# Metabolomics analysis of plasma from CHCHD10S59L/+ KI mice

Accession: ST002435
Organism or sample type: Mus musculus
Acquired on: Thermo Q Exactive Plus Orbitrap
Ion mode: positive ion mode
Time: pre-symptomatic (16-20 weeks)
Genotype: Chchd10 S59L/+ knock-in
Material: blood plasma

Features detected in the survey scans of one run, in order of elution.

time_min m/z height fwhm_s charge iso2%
17.99 144.102 1.1e6 1 - -
17.99 132.077 1.0e6 1 - -
17.99 162.113 9.0e5 1 - -
17.99 302.020 6.9e5 18 1 -
17.99 258.111 6.8e5 2 - -
17.99 160.134 4.3e5 1 - -
17.99 342.016 3.7e5 1 - -
18.00 257.075 1.3e6 1 - -
18.00 271.141 1.2e6 3 1 -
18.00 86.061 6.9e5 14 - -
18.01 60.045 5.8e5 27 - -
18.03 88.040 3.9e5 5 - -
18.05 74.061 5.0e5 4 - -
18.05 86.061 7.3e5 2 - -
18.06 282.280 3.7e5 5 1 -
18.06 132.066 9.2e5 5 - -
18.07 74.061 4.9e5 1 - -
18.08 224.129 1.6e6 31 - -
18.08 285.157 7.5e5 3 1 -
18.09 249.109 5.9e5 28 - -
18.10 191.103 1.3e6 29 1 -
18.10 264.620 4.0e5 2 2 -
18.10 88.040 3.9e5 6 - -
18.10 74.061 4.9e5 2 - -
18.11 132.066 8.7e5 1 - -
18.11 114.092 6.5e5 6 - -
18.13 132.066 8.5e5 8 - -
18.13 74.061 4.9e5 2 - -
18.14 277.149 3.7e5 3 2 -
18.14 112.076 7.4e5 16 - -
18.15 114.056 4.9e5 25 - -
18.17 205.083 9.8e5 49 - -
18.18 102.092 4.6e5 184 - -
18.18 88.040 4.0e5 2 - -
18.19 120.102 5.9e5 21 - -
18.19 299.172 3.7e5 3 1 -
18.20 74.061 5.2e5 4 - -
18.21 114.092 6.0e5 6 - -
18.21 84.045 4.0e5 6 - -
18.22 74.061 5.9e5 1 - -
18.22 88.040 3.7e5 3 - -
18.26 151.626 1.5e6 4 2 -
18.27 74.061 5.7e5 4 - -
18.27 122.097 4.7e5 2 - -
18.28 132.066 7.9e5 4 - -
18.29 102.056 6.8e5 2 - -
18.30 114.092 6.3e5 13 - -
18.30 74.061 6.0e5 2 - -
18.30 122.097 4.0e5 14 - -
18.32 102.056 7.2e5 4 - -
18.33 286.104 9.6e5 22 - -
18.33 132.066 7.7e5 1 - -
18.36 74.061 5.4e5 2 - -
18.38 102.056 5.6e5 2 - -
18.42 102.056 5.9e5 1 - -
18.42 102.092 4.8e5 27 1 -
18.43 132.066 6.6e5 9 - -
18.43 74.061 6.0e5 5 - -
18.43 102.056 5.1e5 11 1 -
18.43 114.056 5.6e5 11 - -
18.45 143.082 3.9e5 2 - -
18.45 144.983 3.7e5 2 - -
18.45 104.108 2.1e6 1 - -
18.45 72.938 1.2e6 2 - -
18.45 154.991 1.1e6 3 - -
18.45 264.874 8.5e5 2 - -
18.45 139.964 8.3e5 2 - -
18.45 287.890 7.5e5 1 - -
18.45 140.962 6.9e5 1 - -
18.45 200.973 6.2e5 1 - -
18.45 305.900 6.0e5 2 - -
18.45 180.990 5.9e5 2 - -
18.45 130.967 5.7e5 2 - -
18.45 223.989 5.5e5 1 - -
18.45 181.989 5.4e5 1 - -
18.45 131.975 5.2e5 2 - -
18.45 246.863 4.6e5 2 - -
18.45 186.981 4.5e5 1 - -
18.45 116.972 4.3e5 2 - -
18.45 139.988 4.1e5 2 - -
18.45 129.066 3.9e5 2 - -
18.45 157.974 3.7e5 2 - -
18.47 347.019 7.0e5 10 - -
18.47 128.951 5.9e5 2 - -
18.48 60.045 5.7e5 34 - -
18.48 74.061 5.7e5 2 - -
18.50 74.061 5.8e5 2 - -
18.50 289.013 4.9e5 10 - -
18.54 74.061 5.5e5 2 - -
18.54 84.045 5.0e5 17 - -
18.56 114.056 5.5e5 10 - -
18.58 74.061 5.9e5 2 1 -
18.62 102.056 5.1e5 2 - -
18.64 132.066 6.9e5 6 - -
18.65 74.061 6.4e5 3 - -
18.68 84.045 5.2e5 10 1 -
18.72 315.081 1.4e6 14 1 -
18.72 60.045 6.2e5 11 - -
18.73 81.071 3.7e5 35 - -
18.74 74.061 6.6e5 4 - -
18.75 102.092 5.3e5 12 - -
18.77 102.056 5.5e5 14 - -
18.79 81.071 4.1e5 7 - -
18.80 104.071 4.2e5 17 - -
18.82 74.061 6.5e5 2 - -
18.83 84.045 5.6e5 8 - -
18.86 102.092 4.8e5 4 - -
18.88 102.056 5.0e5 2 - -
18.90 60.045 5.8e5 2 - -
18.92 102.092 4.7e5 3 - -
18.92 81.071 3.7e5 5 - -
